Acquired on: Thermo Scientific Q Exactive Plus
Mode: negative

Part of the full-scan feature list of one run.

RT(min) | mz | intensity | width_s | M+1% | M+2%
0.77 | 206.067 | 3.1e5 | 5 | - | -
0.77 | 790.251 | 3.0e5 | 4 | - | -
0.78 | 344.102 | 1.0e6 | 4 | - | -
0.78 | 87.008 | 8.7e5 | 3 | - | -
0.78 | 164.039 | 8.1e5 | 3 | - | -
0.78 | 451.018 | 7.9e5 | 3 | - | -
0.78 | 258.038 | 7.8e5 | 3 | - | -
0.78 | 701.191 | 7.7e5 | 5 | - | -
0.78 | 379.101 | 7.4e5 | 2 | - | -
0.78 | 219.098 | 7.3e5 | 4 | - | -
0.78 | 275.054 | 7.3e5 | 3 | - | -
0.78 | 540.056 | 6.8e5 | 3 | - | -
0.78 | 453.101 | 6.8e5 | 3 | - | -
0.78 | 199.969 | 6.3e5 | 2 | - | -
0.78 | 217.048 | 6.3e5 | 2 | - | -
0.78 | 353.157 | 6.1e5 | 4 | - | -
0.78 | 259.013 | 6.0e5 | 5 | - | -
0.78 | 250.093 | 5.9e5 | 8 | - | -
0.78 | 318.131 | 5.8e5 | 4 | - | -
0.78 | 280.104 | 5.7e5 | 7 | - | -
0.78 | 516.205 | 5.5e5 | 3 | - | -
0.78 | 182.997 | 5.4e5 | 3 | - | -
0.78 | 257.055 | 5.4e5 | 3 | - | -
0.78 | 268.086 | 4.9e5 | 3 | - | -
0.78 | 318.050 | 4.9e5 | 3 | - | -
0.78 | 214.034 | 4.9e5 | 3 | - | -
0.78 | 184.002 | 4.8e5 | 4 | - | -
0.78 | 344.146 | 4.6e5 | 5 | - | -
0.78 | 509.128 | 4.6e5 | 3 | - | -
0.78 | 120.928 | 4.6e5 | 5 | - | -
0.78 | 106.981 | 4.4e5 | 3 | - | -
0.78 | 211.083 | 3.9e5 | 3 | - | -
0.78 | 451.103 | 3.8e5 | 3 | - | -
0.78 | 453.016 | 3.7e5 | 4 | - | -
0.78 | 299.136 | 3.3e5 | 4 | - | -
0.78 | 232.094 | 3.1e5 | 3 | - | -
0.78 | 636.199 | 2.8e5 | 4 | - | -
0.78 | 703.188 | 2.6e5 | 4 | - | -
0.78 | 336.141 | 1.5e5 | 5 | - | -
0.80 | 223.046 | 1.0e6 | 4 | - | -
0.80 | 173.057 | 1.0e6 | 5 | - | -
0.80 | 274.105 | 8.5e5 | 5 | - | -
0.80 | 650.215 | 8.3e5 | 5 | - | -
0.80 | 85.029 | 6.8e5 | 8 | - | -
0.80 | 467.108 | 6.6e5 | 3 | - | -
0.80 | 487.178 | 6.3e5 | 3 | - | -
0.80 | 349.072 | 6.3e5 | 3 | - | -
0.80 | 460.168 | 5.9e5 | 4 | - | -
0.80 | 230.007 | 5.9e5 | 6 | - | -
0.80 | 312.130 | 5.7e5 | 4 | - | -
0.80 | 189.088 | 5.4e5 | 3 | - | -
0.80 | 535.152 | 5.3e5 | 3 | - | -
0.80 | 278.088 | 5.2e5 | 3 | - | -
0.80 | 287.054 | 5.0e5 | 5 | - | -
0.80 | 461.047 | 5.0e5 | 3 | - | -
0.80 | 264.072 | 4.7e5 | 5 | - | -
0.80 | 152.986 | 4.1e5 | 4 | - | -
0.80 | 95.014 | 4.0e5 | 6 | - | -
0.80 | 243.018 | 3.6e5 | 6 | - | -
0.80 | 538.144 | 3.4e5 | 3 | - | -
0.80 | 267.963 | 2.3e5 | 4 | - | -
0.80 | 289.116 | 1.5e5 | 4 | - | -
0.81 | 433.113 | 1.0e6 | 2 | - | -
0.81 | 346.081 | 9.7e5 | 2 | - | -
0.81 | 503.162 | 9.0e5 | 5 | - | -
0.81 | 400.146 | 8.5e5 | 3 | - | -
0.81 | 237.062 | 7.5e5 | 5 | - | -
0.81 | 349.090 | 6.8e5 | 4 | - | -
0.81 | 359.119 | 6.4e5 | 6 | - | -
0.81 | 471.075 | 4.3e5 | 3 | - | -
0.81 | 446.151 | 4.1e5 | 4 | - | -
0.81 | 288.120 | 2.8e5 | 6 | - | -
0.82 | 281.088 | 6.7e5 | 5 | - | -
0.82 | 371.120 | 6.7e5 | 4 | - | -
0.82 | 711.220 | 6.4e5 | 4 | - | -
0.82 | 100.040 | 6.0e5 | 7 | - | -
0.82 | 262.057 | 5.9e5 | 2 | - | -
0.82 | 285.083 | 5.0e5 | 5 | - | -
0.82 | 311.099 | 4.7e5 | 5 | - | -
0.82 | 236.078 | 4.2e5 | 8 | - | -
0.82 | 519.157 | 4.2e5 | 5 | - | -
0.82 | 665.214 | 4.0e5 | 5 | - | -
0.82 | 355.088 | 3.9e5 | 8 | - | -
0.82 | 361.091 | 3.8e5 | 4 | - | -
0.82 | 412.146 | 3.2e5 | 4 | - | -
0.82 | 461.152 | 2.5e5 | 5 | - | -
0.84 | 423.162 | 9.7e5 | 4 | - | -
0.84 | 470.151 | 9.6e5 | 4 | - | -
0.84 | 386.094 | 9.4e5 | 3 | - | -
0.84 | 297.083 | 9.1e5 | 3 | - | -
0.84 | 201.088 | 9.1e5 | 5 | - | -
0.84 | 692.225 | 9.0e5 | 4 | - | -
0.84 | 339.095 | 8.0e5 | 4 | - | -
0.84 | 485.151 | 7.8e5 | 4 | - | -
0.84 | 137.035 | 6.6e5 | 3 | - | -
0.84 | 707.224 | 6.5e5 | 2 | - | -
0.84 | 508.134 | 5.5e5 | 3 | - | -
0.84 | 181.070 | 5.4e5 | 5 | - | -
0.84 | 855.311 | 5.3e5 | 5 | - | -
0.84 | 533.174 | 5.1e5 | 2 | - | -
